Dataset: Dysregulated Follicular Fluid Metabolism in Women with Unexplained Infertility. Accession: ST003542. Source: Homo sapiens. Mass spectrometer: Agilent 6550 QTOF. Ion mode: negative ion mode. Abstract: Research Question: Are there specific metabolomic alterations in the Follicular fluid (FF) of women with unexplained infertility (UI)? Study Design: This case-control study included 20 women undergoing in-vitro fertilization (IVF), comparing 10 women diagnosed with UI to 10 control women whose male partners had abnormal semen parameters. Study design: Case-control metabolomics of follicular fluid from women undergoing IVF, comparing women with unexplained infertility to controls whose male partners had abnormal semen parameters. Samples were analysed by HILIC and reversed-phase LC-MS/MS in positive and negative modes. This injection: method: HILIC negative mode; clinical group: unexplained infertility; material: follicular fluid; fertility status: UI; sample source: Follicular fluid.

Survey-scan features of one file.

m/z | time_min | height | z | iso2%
370.1147 | 18.73 | 8.6e2 | - | -
743.0057 | 18.73 | 8.2e2 | - | -
901.0191 | 18.73 | 7.9e2 | - | -
711.0032 | 18.73 | 7.6e2 | - | -
851.0002 | 18.73 | 6.6e2 | - | -
949.0176 | 18.73 | 6.3e2 | - | -
763.0107 | 18.73 | 6.0e2 | - | -
993.0161 | 18.73 | 5.3e2 | - | -
432.1349 | 18.73 | 5.2e2 | - | -
391.0894 | 18.76 | 8.1e2 | - | -
849.0106 | 18.76 | 8.0e2 | - | -
853.0136 | 18.76 | 8.0e2 | - | -
617.0328 | 18.76 | 7.7e2 | - | -
455.1673 | 18.76 | 6.5e2 | - | -
973.0187 | 18.76 | 6.0e2 | - | -
543.0011 | 18.76 | 5.8e2 | - | -
487.0560 | 18.82 | 8.5e2 | - | -
624.9937 | 18.82 | 8.0e2 | - | -
795.0154 | 18.82 | 7.6e2 | - | -
769.0119 | 18.82 | 7.6e2 | - | -
697.0007 | 18.82 | 6.7e2 | - | -
779.0123 | 18.82 | 6.0e2 | - | -
951.0210 | 18.82 | 5.9e2 | - | -
576.9897 | 18.82 | 5.5e2 | - | -
995.0269 | 18.82 | 5.5e2 | - | -
356.9898 | 18.82 | 4.6e2 | - | -
146.0216 | 18.87 | 1.6e3 | - | -
443.1656 | 18.87 | 1.1e3 | - | -
817.0095 | 18.87 | 8.6e2 | - | -
719.0018 | 18.87 | 7.9e2 | - | -
865.0130 | 18.87 | 7.7e2 | - | -
374.0831 | 18.87 | 7.7e2 | - | -
703.4832 | 18.87 | 7.5e2 | - | -
715.0076 | 18.87 | 7.4e2 | - | -
761.0088 | 18.87 | 7.3e2 | - | -
863.0173 | 18.87 | 7.2e2 | - | -
911.0170 | 18.87 | 6.8e2 | - | -
999.0286 | 18.87 | 6.4e2 | - | -
249.9703 | 18.87 | 6.1e2 | - | -
745.5281 | 18.87 | 6.1e2 | - | -
